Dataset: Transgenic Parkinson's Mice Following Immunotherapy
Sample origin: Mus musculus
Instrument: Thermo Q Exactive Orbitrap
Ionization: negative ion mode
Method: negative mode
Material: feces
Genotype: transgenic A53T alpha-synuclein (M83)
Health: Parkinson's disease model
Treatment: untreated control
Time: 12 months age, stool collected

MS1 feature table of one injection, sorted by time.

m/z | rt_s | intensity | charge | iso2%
512.826 | 29 | 3.5e4 | - | -
512.805 | 29 | 3.1e4 | - | -
566.276 | 29 | 2.9e4 | - | -
532.789 | 29 | 2.8e4 | - | -
604.798 | 29 | 2.7e4 | - | -
308.782 | 29 | 2.6e4 | - | -
495.296 | 29 | 2.5e4 | - | -
419.291 | 29 | 1.9e4 | - | -
540.821 | 30 | 6.7e4 | - | -
596.856 | 30 | 5.9e4 | - | -
870.803 | 30 | 5.1e4 | - | -
475.343 | 30 | 4.9e4 | - | -
439.158 | 30 | 4.9e4 | - | -
232.764 | 30 | 4.4e4 | - | -
310.780 | 30 | 4.0e4 | - | -
522.760 | 30 | 2.9e4 | - | -
860.774 | 30 | 2.6e4 | - | -
750.800 | 30 | 2.2e4 | - | -
472.834 | 30 | 2.2e4 | - | -
732.832 | 30 | 3.7e4 | - | -
945.138 | 30 | 3.6e4 | - | -
953.078 | 30 | 3.5e4 | - | -
880.758 | 30 | 3.2e4 | - | -
341.270 | 30 | 3.1e4 | - | -
234.761 | 30 | 2.9e4 | - | -
494.883 | 30 | 2.8e4 | - | -
242.028 | 30 | 2.5e4 | - | -
522.833 | 30 | 2.4e4 | - | -
937.106 | 30 | 2.3e4 | - | -
339.881 | 30 | 2.3e4 | - | -
535.199 | 30 | 2.2e4 | - | -
1074.765 | 30 | 2.1e4 | - | -
941.109 | 30 | 1.9e4 | - | -
779.546 | 30 | 1.7e4 | - | -
658.890 | 30 | 6.9e4 | - | -
586.828 | 30 | 6.0e4 | - | -
460.883 | 30 | 5.9e4 | - | -
457.281 | 30 | 5.2e4 | - | -
343.285 | 30 | 5.1e4 | - | -
864.785 | 30 | 5.1e4 | - | -
459.311 | 30 | 4.3e4 | - | -
256.191 | 30 | 4.2e4 | - | -
630.858 | 30 | 3.5e4 | - | -
484.832 | 30 | 3.4e4 | - | -
1064.809 | 30 | 3.1e4 | - | -
606.848 | 30 | 3.0e4 | - | -
500.338 | 30 | 2.9e4 | - | -
807.148 | 30 | 2.7e4 | - | -
424.875 | 30 | 2.6e4 | - | -
312.777 | 30 | 2.5e4 | - | -
832.769 | 30 | 2.5e4 | - | -
235.888 | 30 | 2.5e4 | - | -
716.789 | 30 | 2.4e4 | - | -
401.280 | 30 | 2.3e4 | - | -
1080.102 | 30 | 2.3e4 | - | -
524.848 | 30 | 2.2e4 | - | -
744.784 | 30 | 2.2e4 | - | -
1073.081 | 30 | 2.1e4 | - | -
435.200 | 31 | 6.0e4 | - | -
394.855 | 31 | 3.3e4 | - | -
439.354 | 31 | 3.2e4 | - | -
812.770 | 31 | 3.2e4 | - | -
464.879 | 31 | 2.9e4 | - | -
502.797 | 31 | 2.7e4 | - | -
572.852 | 31 | 2.4e4 | - | -
606.812 | 31 | 2.4e4 | - | -
292.163 | 31 | 2.1e4 | - | -
600.777 | 31 | 4.4e4 | - | -
733.830 | 31 | 4.2e4 | - | -
591.821 | 31 | 3.5e4 | - | -
675.799 | 31 | 2.6e4 | - | -
797.801 | 31 | 2.2e4 | - | -
325.906 | 31 | 1.9e4 | - | -
932.773 | 31 | 5.7e4 | - | -
249.005 | 31 | 4.9e4 | - | -
520.764 | 31 | 4.7e4 | - | -
463.343 | 31 | 2.6e4 | - | -
722.803 | 31 | 2.6e4 | - | -
599.816 | 31 | 2.2e4 | - | -
339.253 | 31 | 2.2e4 | - | -
646.783 | 31 | 2.1e4 | - | -
366.930 | 32 | 7.1e4 | - | -
728.811 | 32 | 6.9e4 | - | -
455.848 | 32 | 5.5e4 | - | -
520.799 | 32 | 4.2e4 | - | -
482.834 | 32 | 3.8e4 | - | -
230.766 | 32 | 2.8e4 | - | -
678.829 | 32 | 5.3e4 | - | -
222.886 | 32 | 3.6e4 | - | -
702.812 | 32 | 2.6e4 | - | -
607.812 | 32 | 2.6e4 | - | -
599.781 | 32 | 2.3e4 | - | -
654.861 | 33 | 7.0e4 | - | -
581.331 | 33 | 6.5e4 | - | -
507.342 | 33 | 4.9e4 | - | -
459.296 | 33 | 3.8e4 | - | -
790.835 | 33 | 3.4e4 | - | -
718.783 | 33 | 2.8e4 | - | -
948.744 | 33 | 2.8e4 | - | -
678.796 | 33 | 2.0e4 | - | -
456.219 | 33 | 2.0e4 | - | -
968.743 | 33 | 1.7e4 | - | -
732.793 | 33 | 6.8e4 | - | -
734.790 | 33 | 6.5e4 | - | -
723.802 | 33 | 2.9e4 | - | -
462.912 | 33 | 2.9e4 | - | -
742.822 | 33 | 2.6e4 | - | -
610.810 | 33 | 2.5e4 | - | -
641.464 | 33 | 2.0e4 | - | -
650.924 | 33 | 1.8e4 | - | -
736.789 | 33 | 5.0e4 | - | -
330.861 | 33 | 4.6e4 | - | -
702.877 | 33 | 4.4e4 | - | -
481.293 | 33 | 3.9e4 | - | -
535.300 | 33 | 3.6e4 | - | -
521.284 | 33 | 2.6e4 | - | -
348.858 | 33 | 2.6e4 | - | -
1194.767 | 33 | 2.5e4 | - | -
248.993 | 33 | 2.4e4 | - | -
518.802 | 33 | 2.4e4 | - | -
814.806 | 33 | 2.3e4 | - | -
664.818 | 33 | 2.0e4 | - | -
940.789 | 33 | 2.0e4 | - | -
343.194 | 33 | 1.9e4 | - | -
937.795 | 33 | 1.8e4 | - | -
297.153 | 34 | 6.0e4 | - | -
1052.775 | 34 | 4.5e4 | - | -
587.826 | 34 | 4.1e4 | - | -
345.210 | 34 | 3.9e4 | - | -
449.291 | 34 | 2.9e4 | - | -
811.809 | 34 | 2.5e4 | - | -
672.834 | 34 | 2.4e4 | - | -
1059.795 | 34 | 1.8e4 | - | -
677.843 | 34 | 4.9e4 | - | -
659.826 | 34 | 3.5e4 | - | -
848.812 | 34 | 2.8e4 | - | -
361.239 | 34 | 2.7e4 | - | -
586.903 | 34 | 2.7e4 | - | -
628.873 | 34 | 2.6e4 | - | -
248.981 | 34 | 2.3e4 | - | -
226.990 | 34 | 1.9e4 | - | -
866.786 | 34 | 1.8e4 | - | -
413.851 | 34 | 4.2e4 | - | -
463.895 | 34 | 3.7e4 | - | -
413.888 | 34 | 3.6e4 | - | -
461.919 | 34 | 3.2e4 | - | -
936.797 | 34 | 2.9e4 | - | -
502.964 | 34 | 2.6e4 | - | -
472.868 | 34 | 2.1e4 | - | -
594.836 | 34 | 1.8e4 | - | -
465.841 | 34 | 1.8e4 | - | -
990.805 | 34 | 1.8e4 | - | -
204.964 | 34 | 1.7e4 | - | -
412.939 | 34 | 1.7e4 | - | -
491.357 | 34 | 1.6e4 | - | -
457.332 | 35 | 5.9e4 | - | -
815.797 | 35 | 4.9e4 | - | -
392.930 | 35 | 4.6e4 | - | -
246.965 | 35 | 3.7e4 | - | -
384.825 | 35 | 2.5e4 | - | -
772.864 | 35 | 2.4e4 | - | -
951.771 | 35 | 2.2e4 | - | -
343.950 | 35 | 1.8e4 | - | -
735.844 | 35 | 1.7e4 | - | -
479.925 | 35 | 7.1e4 | - | -
457.257 | 35 | 4.1e4 | - | -
362.875 | 35 | 3.6e4 | - | -
1088.746 | 35 | 2.7e4 | - | -
267.196 | 35 | 2.7e4 | - | -
371.900 | 35 | 2.6e4 | - | -
509.312 | 35 | 1.8e4 | - | -
541.868 | 36 | 4.3e4 | - | -
286.957 | 36 | 3.5e4 | - | -
297.908 | 36 | 3.2e4 | - | -
806.142 | 36 | 3.2e4 | - | -
299.905 | 36 | 3.0e4 | - | -
505.896 | 36 | 3.0e4 | - | -
795.801 | 36 | 2.4e4 | - | -
546.909 | 36 | 2.3e4 | - | -
593.154 | 36 | 2.1e4 | - | -
373.928 | 36 | 2.0e4 | - | -
633.822 | 36 | 1.6e4 | - | -
939.768 | 36 | 1.4e4 | - | -
489.870 | 36 | 7.1e4 | - | -
315.877 | 36 | 5.9e4 | - | -
549.864 | 36 | 4.4e4 | - | -
754.261 | 36 | 4.3e4 | - | -
385.952 | 36 | 4.2e4 | - | -
356.999 | 36 | 3.9e4 | - | -
625.846 | 36 | 3.6e4 | - | -
257.857 | 36 | 3.6e4 | - | -
343.906 | 36 | 3.5e4 | - | -
470.872 | 36 | 3.4e4 | - | -
287.850 | 36 | 3.0e4 | - | -
347.222 | 36 | 2.8e4 | - | -
432.859 | 36 | 2.7e4 | - | -
469.852 | 36 | 2.7e4 | - | -
701.809 | 36 | 2.3e4 | - | -
505.880 | 36 | 2.2e4 | - | -
567.832 | 36 | 2.0e4 | - | -
